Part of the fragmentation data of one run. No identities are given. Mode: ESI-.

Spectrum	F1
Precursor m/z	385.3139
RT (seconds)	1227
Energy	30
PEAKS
369.283 ... 100
91.022 ... 33
59.014 ... 30
60.978 ... 23
//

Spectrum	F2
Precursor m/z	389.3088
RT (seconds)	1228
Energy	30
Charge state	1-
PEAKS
59.014 ... 100
//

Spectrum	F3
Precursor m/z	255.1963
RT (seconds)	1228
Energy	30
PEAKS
255.200 ... 100
173.046 ... 20
//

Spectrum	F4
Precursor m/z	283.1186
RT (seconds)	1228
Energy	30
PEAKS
283.264 ... 100
282.252 ... 1
283.199 ... 1
//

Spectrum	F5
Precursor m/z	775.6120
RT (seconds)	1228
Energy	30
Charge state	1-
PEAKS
715.591 ... 100
716.590 ... 20
488.682 ... 9
256.303 ... 9
283.005 ... 8
//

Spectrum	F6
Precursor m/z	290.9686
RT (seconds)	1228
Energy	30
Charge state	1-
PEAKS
61.988 ... 100
59.014 ... 18
127.002 ... 10
118.894 ... 9
72.878 ... 9
//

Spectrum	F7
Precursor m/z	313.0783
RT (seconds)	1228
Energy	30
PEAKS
91.022 ... 100
59.014 ... 63
87.009 ... 29
72.957 ... 18
//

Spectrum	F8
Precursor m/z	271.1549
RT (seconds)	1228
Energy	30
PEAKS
271.118 ... 100
271.228 ... 73
271.192 ... 63
271.154 ... 50
//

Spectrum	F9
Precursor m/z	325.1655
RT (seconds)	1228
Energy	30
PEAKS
325.166 ... 100
325.237 ... 97
325.276 ... 71
325.315 ... 56
//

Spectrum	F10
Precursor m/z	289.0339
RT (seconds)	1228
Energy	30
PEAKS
59.014 ... 100
228.974 ... 12
60.017 ... 12
204.976 ... 8
229.982 ... 4
121.030 ... 3
186.965 ... 3
113.061 ... 2
176.979 ... 2
110.863 ... 2
//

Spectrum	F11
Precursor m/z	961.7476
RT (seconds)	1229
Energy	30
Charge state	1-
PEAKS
507.772 ... 100
367.051 ... 94
141.017 ... 91
435.423 ... 88
800.695 ... 85
//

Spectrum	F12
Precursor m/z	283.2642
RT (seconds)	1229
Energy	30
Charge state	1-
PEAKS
283.264 ... 100
283.198 ... 1
283.347 ... 1
283.330 ... 1
//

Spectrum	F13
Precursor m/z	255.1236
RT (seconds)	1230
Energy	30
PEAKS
173.045 ... 100
255.126 ... 67
//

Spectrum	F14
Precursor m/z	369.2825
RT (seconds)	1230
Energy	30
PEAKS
369.282 ... 100
59.014 ... 35
149.064 ... 18
273.755 ... 16
99.009 ... 16
//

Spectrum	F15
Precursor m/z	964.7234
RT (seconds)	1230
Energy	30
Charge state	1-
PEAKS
136.926 ... 100
528.925 ... 100
316.876 ... 98
704.857 ... 97
224.245 ... 96
839.482 ... 94
145.957 ... 90
501.678 ... 88
691.549 ... 88
198.080 ... 87
708.423 ... 86
538.320 ... 85
482.662 ... 84
401.128 ... 84
344.422 ... 83
740.605 ... 83
552.171 ... 83
952.456 ... 82
//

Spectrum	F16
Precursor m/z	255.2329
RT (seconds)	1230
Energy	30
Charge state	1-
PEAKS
255.233 ... 100
173.046 ... 1
//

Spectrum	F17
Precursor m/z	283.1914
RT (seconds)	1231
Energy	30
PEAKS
283.264 ... 100
283.197 ... 1
//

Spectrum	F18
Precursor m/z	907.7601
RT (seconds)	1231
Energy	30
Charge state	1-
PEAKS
95.883 ... 100
223.556 ... 84
101.072 ... 80
118.993 ... 78
176.629 ... 77
//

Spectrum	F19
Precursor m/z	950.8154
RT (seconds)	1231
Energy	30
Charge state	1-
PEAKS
301.220 ... 100
347.907 ... 95
171.740 ... 90
106.284 ... 87
347.848 ... 85
//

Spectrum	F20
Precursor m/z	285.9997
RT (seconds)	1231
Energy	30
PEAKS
59.014 ... 100
201.979 ... 11
84.047 ... 11
//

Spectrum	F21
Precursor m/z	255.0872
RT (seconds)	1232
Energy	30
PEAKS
173.045 ... 100
//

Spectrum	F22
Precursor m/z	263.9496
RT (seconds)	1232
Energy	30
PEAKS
203.921 ... 100
173.200 ... 76
100.819 ... 71
190.813 ... 67
66.721 ... 65
//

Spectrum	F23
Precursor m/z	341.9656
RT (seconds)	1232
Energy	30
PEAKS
112.985 ... 100
59.014 ... 23
234.626 ... 20
103.523 ... 17
103.314 ... 16
//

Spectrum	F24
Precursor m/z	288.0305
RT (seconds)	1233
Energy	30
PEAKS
59.014 ... 100
227.973 ... 16
203.973 ... 15
228.981 ... 4
185.962 ... 2
//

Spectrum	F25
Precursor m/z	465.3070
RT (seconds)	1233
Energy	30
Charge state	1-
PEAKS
59.014 ... 100
405.286 ... 37
116.513 ... 9
445.042 ... 8
249.339 ... 8
98.331 ... 8
72.385 ... 7
//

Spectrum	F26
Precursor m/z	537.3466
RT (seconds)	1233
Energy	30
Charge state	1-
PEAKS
59.014 ... 100
477.326 ... 43
75.971 ... 29
360.793 ... 28
83.925 ... 27
//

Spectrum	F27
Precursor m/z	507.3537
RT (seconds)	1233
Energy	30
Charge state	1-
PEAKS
59.014 ... 100
384.228 ... 27
71.079 ... 27
57.085 ... 23
//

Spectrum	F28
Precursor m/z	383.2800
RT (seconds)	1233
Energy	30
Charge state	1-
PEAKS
87.756 ... 100
113.611 ... 99
60.476 ... 99
332.895 ... 98
73.498 ... 95
51.445 ... 94
52.828 ... 90
68.897 ... 89
72.373 ... 87
//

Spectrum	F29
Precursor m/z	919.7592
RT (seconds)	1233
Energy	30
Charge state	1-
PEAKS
267.234 ... 100
268.237 ... 41
717.011 ... 31
509.104 ... 30
611.958 ... 28
//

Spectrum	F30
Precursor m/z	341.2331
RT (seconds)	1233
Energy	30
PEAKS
112.986 ... 100
341.233 ... 64
239.042 ... 37
281.090 ... 29
59.014 ... 27
222.933 ... 26
//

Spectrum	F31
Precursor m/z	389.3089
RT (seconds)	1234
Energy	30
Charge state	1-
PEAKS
59.014 ... 100
//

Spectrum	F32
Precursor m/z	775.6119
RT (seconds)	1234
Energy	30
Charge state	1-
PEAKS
715.594 ... 100
716.592 ... 24
481.040 ... 9
420.123 ... 9
148.043 ... 9
715.331 ... 8
227.896 ... 7
180.040 ... 7
237.061 ... 7
//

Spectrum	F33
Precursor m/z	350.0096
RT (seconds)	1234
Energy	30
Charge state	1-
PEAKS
121.029 ... 100
59.014 ... 47
86.841 ... 15
74.473 ... 14
221.358 ... 13
59.515 ... 13
123.464 ... 13
61.383 ... 13
74.479 ... 13
//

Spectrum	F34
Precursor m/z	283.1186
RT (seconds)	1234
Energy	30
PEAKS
283.264 ... 100
282.251 ... 1
//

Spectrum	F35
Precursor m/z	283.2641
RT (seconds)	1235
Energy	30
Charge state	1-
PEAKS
283.264 ... 100
283.198 ... 1
283.346 ... 1
//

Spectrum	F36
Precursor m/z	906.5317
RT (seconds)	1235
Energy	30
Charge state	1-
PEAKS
241.217 ... 100
137.485 ... 80
200.475 ... 70
180.167 ... 67
305.234 ... 63
//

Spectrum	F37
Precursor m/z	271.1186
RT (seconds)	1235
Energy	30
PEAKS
271.118 ... 100
87.008 ... 48
//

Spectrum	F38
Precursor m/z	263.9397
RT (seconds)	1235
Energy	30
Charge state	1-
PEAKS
85.343 ... 100
212.937 ... 99
138.407 ... 95
215.552 ... 90
101.528 ... 89
151.786 ... 88
//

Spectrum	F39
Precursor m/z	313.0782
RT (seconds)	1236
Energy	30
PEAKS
91.022 ... 100
59.014 ... 27
52.722 ... 16
174.726 ... 15
80.515 ... 14
304.531 ... 14
163.512 ... 13
//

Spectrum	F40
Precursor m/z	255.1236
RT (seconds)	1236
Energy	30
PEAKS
173.045 ... 100
//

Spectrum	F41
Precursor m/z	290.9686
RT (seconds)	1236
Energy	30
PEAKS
61.988 ... 100
59.014 ... 45
121.029 ... 19
231.802 ... 16
97.947 ... 13
//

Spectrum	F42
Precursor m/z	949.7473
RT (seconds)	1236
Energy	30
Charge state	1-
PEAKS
349.818 ... 100
185.990 ... 95
704.791 ... 93
225.224 ... 90
166.876 ... 87
338.418 ... 86
//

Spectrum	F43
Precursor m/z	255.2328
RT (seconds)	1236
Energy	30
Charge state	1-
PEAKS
255.233 ... 100
173.045 ... 1
//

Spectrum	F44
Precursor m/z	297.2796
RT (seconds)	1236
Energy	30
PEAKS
297.281 ... 100
53.976 ... 20
//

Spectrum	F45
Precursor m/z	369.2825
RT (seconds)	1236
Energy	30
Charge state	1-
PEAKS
369.287 ... 100
59.014 ... 38
170.509 ... 17
105.065 ... 16
//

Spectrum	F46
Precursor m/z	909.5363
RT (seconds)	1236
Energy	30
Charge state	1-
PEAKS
121.906 ... 100
100.685 ... 88
366.949 ... 88
260.576 ... 86
110.439 ... 74
//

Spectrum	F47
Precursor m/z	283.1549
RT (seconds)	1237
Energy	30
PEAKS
283.264 ... 100
283.199 ... 1
//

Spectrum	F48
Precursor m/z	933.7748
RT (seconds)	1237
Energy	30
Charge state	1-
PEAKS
835.744 ... 100
370.999 ... 97
97.575 ... 91
242.612 ... 90
557.843 ... 85
104.845 ... 83
//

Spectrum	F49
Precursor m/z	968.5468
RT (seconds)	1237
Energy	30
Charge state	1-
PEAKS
121.030 ... 100
192.035 ... 34
265.007 ... 32
264.329 ... 31
240.148 ... 30
662.627 ... 30
//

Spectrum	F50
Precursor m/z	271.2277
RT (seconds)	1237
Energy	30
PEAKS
59.014 ... 100
271.226 ... 97
87.009 ... 80
227.130 ... 77
81.052 ... 52
74.066 ... 50
185.106 ... 43
//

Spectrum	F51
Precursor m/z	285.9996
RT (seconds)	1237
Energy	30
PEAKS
59.014 ... 100
201.980 ... 13
225.979 ... 9
275.066 ... 9
175.209 ... 9
//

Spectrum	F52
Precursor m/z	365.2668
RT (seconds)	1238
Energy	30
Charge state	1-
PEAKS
283.264 ... 100
365.267 ... 22
123.940 ... 16
59.014 ... 16
201.028 ... 13
//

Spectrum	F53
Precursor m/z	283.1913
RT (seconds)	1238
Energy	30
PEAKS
201.025 ... 100
//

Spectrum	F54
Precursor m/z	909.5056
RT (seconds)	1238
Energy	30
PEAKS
511.135 ... 100
348.761 ... 94
112.886 ... 91
556.172 ... 91
267.231 ... 83
//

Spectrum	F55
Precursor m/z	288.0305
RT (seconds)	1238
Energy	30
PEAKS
59.014 ... 100
227.973 ... 16
203.973 ... 15
228.980 ... 4
185.962 ... 2
229.990 ... 1
//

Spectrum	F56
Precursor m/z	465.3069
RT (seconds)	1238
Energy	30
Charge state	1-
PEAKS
59.014 ... 100
405.288 ... 26
242.814 ... 8
311.257 ... 8
69.000 ... 6
112.898 ... 6
//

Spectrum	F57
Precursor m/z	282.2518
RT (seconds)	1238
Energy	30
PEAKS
282.252 ... 100
70.071 ... 8
125.992 ... 7
57.888 ... 7
93.957 ... 7
//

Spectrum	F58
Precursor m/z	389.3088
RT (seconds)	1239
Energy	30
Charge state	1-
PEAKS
59.014 ... 100
//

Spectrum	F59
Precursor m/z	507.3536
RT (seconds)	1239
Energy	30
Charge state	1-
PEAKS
59.014 ... 100
365.630 ... 45
228.746 ... 37
287.821 ... 35
//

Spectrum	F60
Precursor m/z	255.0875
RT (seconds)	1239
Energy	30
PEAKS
173.045 ... 100
//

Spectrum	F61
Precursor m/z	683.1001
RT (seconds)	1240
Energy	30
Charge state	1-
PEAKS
83.097 ... 100
377.123 ... 99
363.206 ... 93
186.218 ... 92
527.693 ... 90
//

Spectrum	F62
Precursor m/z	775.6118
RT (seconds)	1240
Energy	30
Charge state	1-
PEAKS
715.590 ... 100
716.597 ... 24
539.532 ... 12
411.684 ... 10
//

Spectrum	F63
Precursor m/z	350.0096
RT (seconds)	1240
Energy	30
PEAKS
121.030 ... 100
65.912 ... 14
79.412 ... 14
//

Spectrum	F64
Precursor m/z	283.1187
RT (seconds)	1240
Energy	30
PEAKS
201.025 ... 100
//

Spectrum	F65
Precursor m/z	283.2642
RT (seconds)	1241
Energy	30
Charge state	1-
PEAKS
283.264 ... 100
283.198 ... 1
283.347 ... 1
//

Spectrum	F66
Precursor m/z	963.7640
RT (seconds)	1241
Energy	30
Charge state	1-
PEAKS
527.611 ... 100
694.272 ... 87
488.176 ... 79
152.926 ... 73
//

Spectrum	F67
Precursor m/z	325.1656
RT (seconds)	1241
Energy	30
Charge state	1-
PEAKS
325.165 ... 100
239.268 ... 49
//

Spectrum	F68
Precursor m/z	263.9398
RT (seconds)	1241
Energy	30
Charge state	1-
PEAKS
131.071 ... 100
100.373 ... 94
//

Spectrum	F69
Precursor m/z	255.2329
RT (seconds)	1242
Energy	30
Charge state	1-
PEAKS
255.233 ... 100
255.199 ... 6
255.162 ... 1
//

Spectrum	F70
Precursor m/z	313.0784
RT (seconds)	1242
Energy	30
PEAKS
91.022 ... 100
59.014 ... 31
142.904 ... 11
141.034 ... 11
//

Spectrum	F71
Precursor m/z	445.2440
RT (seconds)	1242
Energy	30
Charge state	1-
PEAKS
59.014 ... 100
445.249 ... 76
//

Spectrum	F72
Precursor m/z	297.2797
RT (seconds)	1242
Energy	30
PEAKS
297.280 ... 100
281.232 ... 44
//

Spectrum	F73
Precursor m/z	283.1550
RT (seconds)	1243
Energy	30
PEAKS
283.157 ... 100
201.026 ... 93
//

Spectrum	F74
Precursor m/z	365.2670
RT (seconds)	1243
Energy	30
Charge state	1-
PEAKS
283.264 ... 100
104.062 ... 12
365.264 ... 12
285.200 ... 11
360.355 ... 11
141.021 ... 11
76.036 ... 9
//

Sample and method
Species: Caenorhabditis elegans
Acquired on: Thermo Orbitrap ID-X Tribrid
Material: whole worms (day 1 adults)
Medium: NGM plates with OP50, 51 mM NaCl
Method: negative mode lipidomics, C18
Genotype: wild type
Time: day 1 adult
Run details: sample source: C.Elegans tissue
Study: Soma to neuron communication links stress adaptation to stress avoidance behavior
